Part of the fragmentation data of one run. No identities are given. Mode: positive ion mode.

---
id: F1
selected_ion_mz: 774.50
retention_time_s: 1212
peaks:
  - [184.074, 100]
  - [307.265, 74]
  - [750.980, 38]
  - [751.484, 29]
  - [753.465, 81]
  - [756.551, 94]
  - [757.554, 39]
  - [758.564, 50]
  - [759.499, 88]
  - [759.999, 86]
  - [760.501, 40]
  - [760.571, 43]
  - [767.512, 39]
  - [768.492, 29]

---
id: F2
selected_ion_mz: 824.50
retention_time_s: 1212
peaks:
  - [184.072, 25]
  - [307.261, 23]
  - [795.010, 11]
  - [803.521, 45]
  - [804.022, 40]
  - [804.529, 30]
  - [805.039, 11]
  - [806.564, 100]
  - [807.569, 60]
  - [808.572, 19]
  - [811.548, 11]
  - [814.492, 18]
  - [817.017, 13]
  - [817.520, 13]

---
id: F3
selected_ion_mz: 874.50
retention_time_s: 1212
peaks:
  - [307.267, 32]
  - [851.501, 28]
  - [851.782, 23]
  - [858.023, 52]
  - [858.520, 43]
  - [859.022, 31]
  - [861.067, 24]
  - [862.556, 27]
  - [868.492, 40]
  - [869.566, 100]
  - [870.071, 88]
  - [870.573, 73]
  - [871.059, 31]
  - [871.565, 26]

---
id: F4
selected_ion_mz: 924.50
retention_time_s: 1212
peaks:
  - [627.532, 32]
  - [902.056, 19]
  - [902.551, 23]
  - [905.568, 34]
  - [906.671, 100]
  - [907.699, 61]
  - [910.568, 20]
  - [912.518, 27]
  - [912.998, 24]
  - [913.586, 59]
  - [914.103, 44]
  - [914.587, 37]
  - [915.569, 18]
  - [922.498, 25]

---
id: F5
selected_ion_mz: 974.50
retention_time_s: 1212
peaks:
  - [548.342, 80]
  - [953.581, 73]
  - [954.630, 73]
  - [956.171, 47]
  - [957.041, 65]
  - [957.559, 69]
  - [958.061, 58]
  - [958.544, 52]
  - [959.495, 56]
  - [962.131, 48]
  - [969.597, 59]
  - [970.613, 46]
  - [971.599, 100]
  - [972.559, 81]

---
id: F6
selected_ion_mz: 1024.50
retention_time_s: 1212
peaks:
  - [545.326, 50]
  - [1000.629, 58]
  - [1001.429, 72]
  - [1001.562, 58]
  - [1003.559, 43]
  - [1004.493, 43]
  - [1005.119, 100]
  - [1006.676, 44]
  - [1010.733, 58]
  - [1014.644, 53]
  - [1015.590, 56]
  - [1016.835, 53]
  - [1021.600, 73]
  - [1022.449, 61]

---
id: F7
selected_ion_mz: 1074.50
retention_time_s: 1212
peaks:
  - [548.346, 57]
  - [1051.583, 53]
  - [1052.667, 55]
  - [1054.807, 82]
  - [1055.115, 68]
  - [1055.693, 58]
  - [1056.640, 53]
  - [1057.722, 89]
  - [1058.034, 56]
  - [1058.490, 100]
  - [1061.538, 72]
  - [1064.670, 72]
  - [1069.625, 64]
  - [1071.585, 74]

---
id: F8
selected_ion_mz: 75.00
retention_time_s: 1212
peaks:
  - [51.025, 4]
  - [53.001, 14]
  - [53.036, 6]
  - [58.028, 6]
  - [58.063, 12]
  - [59.048, 100]
  - [60.046, 10]
  - [60.078, 5]
  - [61.036, 9]
  - [65.037, 7]
  - [69.043, 20]
  - [70.064, 5]

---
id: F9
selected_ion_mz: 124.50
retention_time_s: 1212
peaks:
  - [58.064, 78]
  - [59.048, 68]
  - [59.071, 19]
  - [65.037, 27]
  - [72.080, 21]
  - [73.065, 45]
  - [77.036, 24]
  - [79.053, 17]
  - [91.052, 16]
  - [108.080, 16]
  - [114.092, 17]
  - [118.087, 100]
  - [121.030, 25]
  - [122.097, 20]

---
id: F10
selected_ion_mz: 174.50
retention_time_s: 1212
peaks:
  - [59.049, 14]
  - [73.065, 15]
  - [91.056, 13]
  - [107.050, 17]
  - [121.028, 11]
  - [135.045, 28]
  - [149.025, 45]
  - [158.098, 15]
  - [158.156, 100]
  - [162.123, 12]
  - [163.041, 19]
  - [163.127, 13]
  - [170.098, 22]
  - [171.097, 14]

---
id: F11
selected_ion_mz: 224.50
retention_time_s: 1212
peaks:
  - [57.069, 16]
  - [128.066, 15]
  - [129.067, 14]
  - [140.997, 16]
  - [149.023, 100]
  - [155.072, 14]
  - [159.065, 21]
  - [205.157, 66]
  - [206.157, 20]
  - [207.175, 20]
  - [217.106, 17]
  - [219.174, 17]
  - [220.180, 35]
  - [222.108, 14]

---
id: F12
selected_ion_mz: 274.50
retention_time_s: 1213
peaks:
  - [57.070, 4]
  - [121.027, 4]
  - [149.023, 100]
  - [150.027, 18]
  - [158.154, 4]
  - [205.086, 7]
  - [256.302, 6]
  - [270.279, 22]
  - [271.281, 6]

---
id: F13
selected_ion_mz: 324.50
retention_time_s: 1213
peaks:
  - [106.086, 29]
  - [147.080, 27]
  - [197.927, 19]
  - [263.237, 20]
  - [281.248, 100]
  - [282.251, 22]
  - [283.263, 31]
  - [299.259, 43]
  - [301.141, 22]
  - [304.299, 53]
  - [313.247, 19]
  - [317.118, 27]
  - [319.302, 26]
  - [321.239, 50]

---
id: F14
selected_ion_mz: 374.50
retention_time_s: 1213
peaks:
  - [149.024, 100]
  - [199.925, 28]
  - [319.261, 31]
  - [331.262, 78]
  - [332.264, 26]
  - [333.276, 32]
  - [345.274, 42]
  - [349.273, 29]
  - [351.293, 27]
  - [355.071, 39]
  - [357.284, 37]
  - [363.300, 35]
  - [366.294, 56]
  - [367.297, 25]

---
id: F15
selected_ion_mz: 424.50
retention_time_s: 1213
peaks:
  - [133.095, 46]
  - [239.151, 51]
  - [357.281, 57]
  - [373.285, 45]
  - [375.292, 56]
  - [385.320, 69]
  - [389.340, 59]
  - [403.319, 63]
  - [405.340, 42]
  - [409.317, 45]
  - [411.331, 53]
  - [413.342, 100]
  - [415.287, 51]
  - [421.333, 79]

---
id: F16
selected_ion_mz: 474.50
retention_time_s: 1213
peaks:
  - [411.329, 39]
  - [413.341, 27]
  - [429.340, 61]
  - [431.353, 41]
  - [445.334, 32]
  - [447.350, 100]
  - [448.351, 36]
  - [449.360, 45]
  - [461.325, 29]
  - [463.339, 38]
  - [465.357, 77]
  - [466.346, 54]
  - [467.303, 26]
  - [468.384, 33]

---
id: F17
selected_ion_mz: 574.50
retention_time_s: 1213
peaks:
  - [133.086, 35]
  - [307.262, 47]
  - [371.227, 42]
  - [550.383, 43]
  - [550.631, 100]
  - [551.366, 48]
  - [551.636, 45]
  - [556.439, 99]
  - [557.451, 50]
  - [559.471, 54]
  - [561.400, 48]
  - [562.325, 45]
  - [563.330, 54]
  - [571.334, 62]

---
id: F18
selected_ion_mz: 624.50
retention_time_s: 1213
peaks:
  - [133.086, 40]
  - [307.265, 43]
  - [355.071, 61]
  - [540.445, 34]
  - [600.469, 44]
  - [601.469, 34]
  - [605.365, 54]
  - [610.187, 100]
  - [611.185, 65]
  - [612.185, 44]
  - [615.439, 57]
  - [617.452, 56]
  - [619.481, 35]
  - [621.403, 97]

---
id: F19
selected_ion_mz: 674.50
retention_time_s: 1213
peaks:
  - [184.075, 100]
  - [307.264, 25]
  - [584.476, 32]
  - [650.444, 18]
  - [653.443, 38]
  - [654.440, 27]
  - [655.409, 27]
  - [658.506, 19]
  - [661.407, 19]
  - [663.429, 18]
  - [665.428, 38]
  - [666.450, 21]
  - [671.466, 19]
  - [672.498, 28]

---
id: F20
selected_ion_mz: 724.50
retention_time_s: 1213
peaks:
  - [184.072, 71]
  - [307.263, 15]
  - [628.502, 9]
  - [703.573, 100]
  - [704.577, 47]
  - [705.579, 14]
  - [706.960, 8]
  - [709.441, 17]
  - [711.479, 16]
  - [712.477, 8]
  - [713.497, 27]
  - [714.501, 12]
  - [715.480, 20]
  - [715.973, 10]

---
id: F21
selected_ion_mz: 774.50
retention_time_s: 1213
peaks:
  - [184.073, 100]
  - [307.263, 75]
  - [751.483, 31]
  - [753.483, 62]
  - [755.493, 33]
  - [756.547, 77]
  - [757.550, 56]
  - [758.556, 45]
  - [759.497, 86]
  - [759.995, 43]
  - [760.501, 49]
  - [767.500, 48]
  - [768.525, 48]
  - [770.472, 42]

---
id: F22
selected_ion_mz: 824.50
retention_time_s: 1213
peaks:
  - [184.073, 32]
  - [307.264, 33]
  - [803.520, 41]
  - [804.021, 34]
  - [804.537, 29]
  - [806.571, 100]
  - [807.577, 66]
  - [808.570, 21]
  - [810.543, 12]
  - [812.531, 13]
  - [813.992, 15]
  - [816.568, 12]
  - [817.515, 15]
  - [820.520, 22]

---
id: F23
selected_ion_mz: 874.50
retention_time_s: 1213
peaks:
  - [307.264, 45]
  - [858.030, 40]
  - [858.520, 54]
  - [859.028, 34]
  - [859.551, 39]
  - [860.556, 35]
  - [861.046, 29]
  - [861.553, 55]
  - [868.490, 42]
  - [868.984, 33]
  - [869.572, 100]
  - [870.063, 99]
  - [870.576, 57]
  - [871.062, 32]

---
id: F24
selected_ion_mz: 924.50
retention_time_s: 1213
peaks:
  - [627.542, 30]
  - [902.556, 33]
  - [904.582, 32]
  - [906.673, 100]
  - [907.679, 71]
  - [912.515, 30]
  - [913.011, 49]
  - [913.494, 31]
  - [913.599, 35]
  - [914.089, 47]
  - [914.595, 37]
  - [917.572, 35]
  - [918.676, 30]
  - [922.008, 29]

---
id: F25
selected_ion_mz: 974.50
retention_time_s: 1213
peaks:
  - [525.293, 60]
  - [951.553, 43]
  - [954.579, 56]
  - [956.557, 56]
  - [957.548, 100]
  - [958.642, 76]
  - [959.134, 42]
  - [960.653, 43]
  - [961.390, 47]
  - [961.540, 47]
  - [966.716, 58]
  - [967.517, 40]
  - [969.623, 47]
  - [972.638, 46]

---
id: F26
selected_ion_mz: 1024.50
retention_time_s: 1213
peaks:
  - [548.349, 81]
  - [549.282, 78]
  - [561.275, 65]
  - [1000.609, 75]
  - [1003.655, 72]
  - [1004.761, 72]
  - [1005.433, 68]
  - [1007.238, 68]
  - [1010.731, 100]
  - [1011.589, 81]
  - [1013.641, 90]
  - [1014.839, 72]
  - [1018.574, 69]
  - [1022.697, 69]

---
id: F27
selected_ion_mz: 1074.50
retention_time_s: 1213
peaks:
  - [548.346, 46]
  - [1051.642, 100]
  - [1052.513, 42]
  - [1052.726, 42]
  - [1053.577, 58]
  - [1054.599, 42]
  - [1054.731, 56]
  - [1057.648, 89]
  - [1062.700, 51]
  - [1067.796, 45]
  - [1068.718, 66]
  - [1069.785, 42]
  - [1071.166, 38]
  - [1071.402, 56]

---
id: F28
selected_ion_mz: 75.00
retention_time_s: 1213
peaks:
  - [51.019, 5]
  - [53.000, 19]
  - [53.037, 7]
  - [55.052, 6]
  - [58.029, 6]
  - [59.048, 100]
  - [60.047, 10]
  - [60.079, 5]
  - [61.029, 12]
  - [69.042, 16]
  - [70.063, 5]

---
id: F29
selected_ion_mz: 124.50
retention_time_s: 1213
peaks:
  - [58.065, 57]
  - [59.050, 50]
  - [59.072, 17]
  - [65.037, 45]
  - [72.081, 15]
  - [73.065, 36]
  - [77.037, 21]
  - [79.052, 11]
  - [91.053, 19]
  - [115.055, 11]
  - [118.087, 100]
  - [119.089, 11]
  - [121.030, 39]
  - [122.097, 16]

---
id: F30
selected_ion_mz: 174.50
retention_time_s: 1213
peaks:
  - [55.055, 11]
  - [57.070, 11]
  - [73.065, 13]
  - [102.092, 17]
  - [121.027, 11]
  - [135.043, 19]
  - [135.108, 15]
  - [149.023, 48]
  - [158.097, 12]
  - [158.155, 100]
  - [159.157, 15]
  - [162.120, 11]
  - [163.040, 13]
  - [170.094, 11]

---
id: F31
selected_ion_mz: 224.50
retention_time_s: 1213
peaks:
  - [55.054, 14]
  - [119.085, 18]
  - [141.004, 17]
  - [145.101, 16]
  - [149.023, 100]
  - [155.070, 16]
  - [159.064, 28]
  - [177.054, 14]
  - [205.157, 79]
  - [207.147, 19]
  - [215.169, 17]
  - [217.106, 26]
  - [219.172, 15]
  - [220.182, 23]

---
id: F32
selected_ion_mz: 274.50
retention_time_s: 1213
peaks:
  - [57.069, 4]
  - [149.021, 100]
  - [150.025, 18]
  - [205.085, 7]
  - [256.296, 5]
  - [270.277, 21]

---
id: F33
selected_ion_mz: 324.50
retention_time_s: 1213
peaks:
  - [106.087, 35]
  - [147.080, 18]
  - [263.236, 22]
  - [281.247, 100]
  - [282.252, 24]
  - [283.260, 37]
  - [299.263, 38]
  - [301.143, 28]
  - [304.301, 38]
  - [309.242, 22]
  - [317.111, 23]
  - [319.296, 23]
  - [321.240, 53]
  - [322.244, 17]

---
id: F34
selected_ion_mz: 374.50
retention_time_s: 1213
peaks:
  - [149.023, 100]
  - [331.263, 27]
  - [341.095, 22]
  - [343.257, 23]
  - [345.291, 35]
  - [349.269, 24]
  - [351.304, 24]
  - [355.270, 28]
  - [357.280, 28]
  - [361.221, 25]
  - [363.298, 27]
  - [366.299, 46]
  - [367.297, 28]
  - [369.314, 24]

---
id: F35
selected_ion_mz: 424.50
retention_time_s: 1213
peaks:
  - [133.086, 48]
  - [239.148, 68]
  - [331.263, 41]
  - [357.279, 67]
  - [373.283, 45]
  - [375.288, 67]
  - [385.308, 52]
  - [387.325, 46]
  - [389.340, 41]
  - [403.335, 87]
  - [413.340, 95]
  - [414.345, 45]
  - [415.291, 65]
  - [421.334, 100]

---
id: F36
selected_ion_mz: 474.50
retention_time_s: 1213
peaks:
  - [283.178, 28]
  - [411.326, 35]
  - [413.338, 32]
  - [429.340, 62]
  - [430.341, 25]
  - [431.355, 42]
  - [445.331, 30]
  - [447.349, 100]
  - [448.351, 34]
  - [449.364, 50]
  - [463.345, 33]
  - [465.360, 67]
  - [466.346, 40]
  - [468.384, 36]

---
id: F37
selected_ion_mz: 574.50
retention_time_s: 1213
peaks:
  - [133.087, 32]
  - [307.264, 35]
  - [371.228, 35]
  - [550.630, 100]
  - [551.635, 34]
  - [555.340, 34]
  - [556.442, 77]
  - [557.442, 60]
  - [559.471, 65]
  - [561.370, 44]
  - [562.326, 47]
  - [563.332, 35]
  - [567.312, 38]
  - [571.341, 53]

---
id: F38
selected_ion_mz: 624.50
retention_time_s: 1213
peaks:
  - [307.264, 47]
  - [355.072, 71]
  - [540.450, 36]
  - [600.467, 42]
  - [605.384, 45]
  - [610.183, 100]
  - [611.187, 56]
  - [612.183, 41]
  - [615.435, 41]
  - [616.176, 45]
  - [617.446, 51]
  - [619.479, 50]
  - [620.453, 34]
  - [621.396, 80]

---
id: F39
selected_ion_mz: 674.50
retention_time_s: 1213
peaks:
  - [184.073, 100]
  - [429.087, 15]
  - [584.471, 31]
  - [650.463, 12]
  - [651.412, 14]
  - [653.434, 37]
  - [654.434, 14]
  - [663.436, 20]
  - [664.446, 14]
  - [665.413, 18]
  - [666.449, 15]
  - [670.475, 12]
  - [671.464, 22]
  - [672.496, 18]

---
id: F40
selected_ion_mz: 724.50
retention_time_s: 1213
peaks:
  - [184.072, 77]
  - [307.263, 19]
  - [628.503, 10]
  - [703.573, 100]
  - [704.575, 50]
  - [705.584, 15]
  - [708.473, 9]
  - [709.446, 16]
  - [711.479, 19]
  - [712.477, 9]
  - [713.503, 23]
  - [714.510, 12]
  - [715.470, 18]
  - [716.496, 13]

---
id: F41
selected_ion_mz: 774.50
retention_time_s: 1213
peaks:
  - [184.073, 100]
  - [307.262, 86]
  - [750.986, 34]
  - [751.476, 33]
  - [753.470, 70]
  - [754.471, 34]
  - [756.554, 89]
  - [757.555, 40]
  - [758.560, 74]
  - [759.229, 35]
  - [759.496, 94]
  - [759.998, 96]
  - [760.509, 47]
  - [760.578, 35]

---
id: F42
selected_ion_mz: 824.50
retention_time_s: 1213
peaks:
  - [184.074, 32]
  - [307.264, 29]
  - [795.510, 10]
  - [803.522, 36]
  - [804.027, 42]
  - [804.541, 19]
  - [806.571, 100]
  - [807.573, 67]
  - [808.567, 22]
  - [811.526, 10]
  - [814.506, 13]
  - [817.019, 17]
  - [817.531, 12]
  - [820.526, 10]

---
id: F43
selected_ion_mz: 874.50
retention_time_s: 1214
peaks:
  - [307.263, 48]
  - [603.534, 29]
  - [855.545, 56]
  - [858.027, 33]
  - [858.520, 38]
  - [859.527, 42]
  - [861.020, 33]
  - [861.532, 52]
  - [868.484, 40]
  - [869.565, 78]
  - [870.071, 100]
  - [870.567, 75]
  - [871.067, 30]
  - [871.534, 37]

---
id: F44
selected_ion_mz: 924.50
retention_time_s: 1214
peaks:
  - [627.531, 37]
  - [902.549, 42]
  - [903.044, 33]
  - [903.544, 41]
  - [904.554, 29]
  - [905.529, 32]
  - [906.654, 100]
  - [907.462, 29]
  - [907.672, 64]
  - [908.661, 34]
  - [911.591, 30]
  - [913.592, 51]
  - [914.089, 35]
  - [914.608, 32]

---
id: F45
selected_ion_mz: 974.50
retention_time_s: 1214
peaks:
  - [951.588, 52]
  - [956.535, 71]
  - [957.044, 57]
  - [957.502, 64]
  - [958.072, 78]
  - [958.567, 57]
  - [958.640, 100]
  - [959.579, 73]
  - [960.572, 55]
  - [964.464, 57]
  - [968.547, 67]
  - [969.083, 57]
  - [970.579, 55]
  - [972.643, 52]

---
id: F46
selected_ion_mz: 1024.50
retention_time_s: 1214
peaks:
  - [503.301, 76]
  - [543.280, 62]
  - [563.282, 71]
  - [579.232, 62]
  - [1001.634, 100]
  - [1002.590, 87]
  - [1003.513, 66]
  - [1004.117, 87]
  - [1010.725, 77]
  - [1011.632, 61]
  - [1013.656, 74]
  - [1014.637, 63]
  - [1019.539, 61]
  - [1020.555, 67]

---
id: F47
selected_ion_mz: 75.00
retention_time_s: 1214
peaks:
  - [53.001, 14]
  - [55.054, 6]
  - [59.049, 100]
  - [60.048, 8]
  - [60.081, 8]
  - [61.029, 7]
  - [61.041, 6]
  - [69.045, 12]
  - [70.065, 8]

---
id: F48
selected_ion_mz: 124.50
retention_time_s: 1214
peaks:
  - [58.065, 68]
  - [59.049, 58]
  - [59.072, 24]
  - [65.039, 35]
  - [72.082, 12]
  - [73.064, 29]
  - [77.040, 15]
  - [91.054, 18]
  - [93.059, 12]
  - [118.086, 100]
  - [119.087, 15]
  - [120.080, 11]
  - [121.028, 35]
  - [122.094, 21]

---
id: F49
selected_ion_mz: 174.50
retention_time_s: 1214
peaks:
  - [57.069, 12]
  - [73.064, 26]
  - [105.070, 15]
  - [135.044, 22]
  - [135.101, 17]
  - [149.021, 62]
  - [150.025, 16]
  - [152.143, 17]
  - [158.094, 14]
  - [158.153, 100]
  - [162.121, 19]
  - [163.039, 12]
  - [163.121, 12]
  - [171.145, 12]

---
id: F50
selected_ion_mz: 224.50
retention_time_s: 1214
peaks:
  - [112.891, 18]
  - [133.098, 16]
  - [145.097, 23]
  - [149.021, 100]
  - [153.088, 15]
  - [159.063, 39]
  - [175.147, 16]
  - [177.052, 16]
  - [205.158, 69]
  - [207.168, 17]
  - [214.164, 16]
  - [217.104, 22]
  - [219.175, 18]
  - [220.181, 38]

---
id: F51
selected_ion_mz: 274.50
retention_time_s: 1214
peaks:
  - [149.023, 100]
  - [150.028, 16]
  - [205.087, 6]
  - [256.303, 6]
  - [270.280, 22]
  - [271.287, 6]

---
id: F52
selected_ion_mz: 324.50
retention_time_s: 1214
peaks:
  - [95.085, 20]
  - [106.087, 39]
  - [147.080, 31]
  - [197.927, 24]
  - [245.229, 24]
  - [263.239, 31]
  - [281.250, 100]
  - [282.252, 26]
  - [283.268, 26]
  - [299.260, 52]
  - [301.145, 21]
  - [304.302, 36]
  - [317.110, 24]
  - [321.240, 61]

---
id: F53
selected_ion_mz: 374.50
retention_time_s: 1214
peaks:
  - [149.023, 100]
  - [163.077, 29]
  - [325.266, 28]
  - [331.262, 34]
  - [333.278, 27]
  - [341.089, 26]
  - [345.280, 27]
  - [351.291, 25]
  - [355.076, 23]
  - [357.285, 23]
  - [361.279, 25]
  - [363.298, 29]
  - [365.288, 28]
  - [366.303, 40]

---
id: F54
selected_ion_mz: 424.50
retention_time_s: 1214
peaks:
  - [133.093, 56]
  - [239.149, 67]
  - [357.281, 59]
  - [375.288, 51]
  - [385.310, 60]
  - [389.339, 64]
  - [391.289, 42]
  - [393.307, 44]
  - [399.297, 44]
  - [401.303, 72]
  - [403.321, 100]
  - [411.319, 56]
  - [413.339, 98]
  - [421.331, 93]

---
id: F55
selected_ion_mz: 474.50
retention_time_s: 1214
peaks:
  - [283.176, 39]
  - [411.324, 46]
  - [413.342, 33]
  - [429.337, 60]
  - [431.347, 38]
  - [445.329, 35]
  - [447.349, 100]
  - [448.351, 34]
  - [449.363, 39]
  - [461.328, 30]
  - [463.344, 46]
  - [465.360, 80]
  - [466.354, 48]
  - [468.390, 49]

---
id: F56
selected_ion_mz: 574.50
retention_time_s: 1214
peaks:
  - [133.085, 35]
  - [307.262, 41]
  - [371.227, 40]
  - [550.380, 42]
  - [550.624, 92]
  - [551.374, 35]
  - [551.629, 49]
  - [555.352, 35]
  - [556.438, 100]
  - [557.451, 42]
  - [559.467, 41]
  - [562.335, 37]
  - [563.338, 39]
  - [571.331, 55]

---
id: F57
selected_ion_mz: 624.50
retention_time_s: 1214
peaks:
  - [307.260, 52]
  - [355.069, 67]
  - [600.464, 49]
  - [605.409, 50]
  - [607.401, 42]
  - [609.445, 39]
  - [610.183, 100]
  - [611.174, 70]
  - [612.178, 47]
  - [615.430, 46]
  - [617.444, 38]
  - [619.485, 36]
  - [621.390, 72]
  - [622.396, 43]

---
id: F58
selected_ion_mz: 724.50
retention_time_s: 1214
peaks:
  - [184.073, 85]
  - [307.263, 13]
  - [628.495, 12]
  - [703.573, 100]
  - [704.576, 48]
  - [705.574, 13]
  - [709.450, 23]
  - [710.456, 11]
  - [711.472, 18]
  - [713.488, 19]
  - [714.503, 10]
  - [715.479, 17]
  - [715.974, 10]
  - [716.504, 10]

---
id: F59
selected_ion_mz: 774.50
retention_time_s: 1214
peaks:
  - [184.073, 99]
  - [307.264, 67]
  - [672.530, 32]
  - [750.992, 24]
  - [751.487, 42]
  - [752.502, 33]
  - [753.481, 57]
  - [754.508, 37]
  - [756.545, 100]
  - [757.552, 47]
  - [758.561, 52]
  - [759.499, 85]
  - [760.002, 61]
  - [760.513, 44]

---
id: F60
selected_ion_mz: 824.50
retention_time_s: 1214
peaks:
  - [184.074, 27]
  - [307.265, 28]
  - [795.019, 14]
  - [802.450, 11]
  - [803.526, 37]
  - [804.029, 41]
  - [804.528, 23]
  - [805.548, 10]
  - [806.574, 100]
  - [807.579, 58]
  - [808.584, 17]
  - [811.536, 10]
  - [814.506, 14]
  - [817.034, 13]

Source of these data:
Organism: Homo sapiens
Acquired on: TripleTOF 5600+
Material: serum
Method: SWATH positive mode
Clinical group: NASH with hepatocellular carcinoma
Study: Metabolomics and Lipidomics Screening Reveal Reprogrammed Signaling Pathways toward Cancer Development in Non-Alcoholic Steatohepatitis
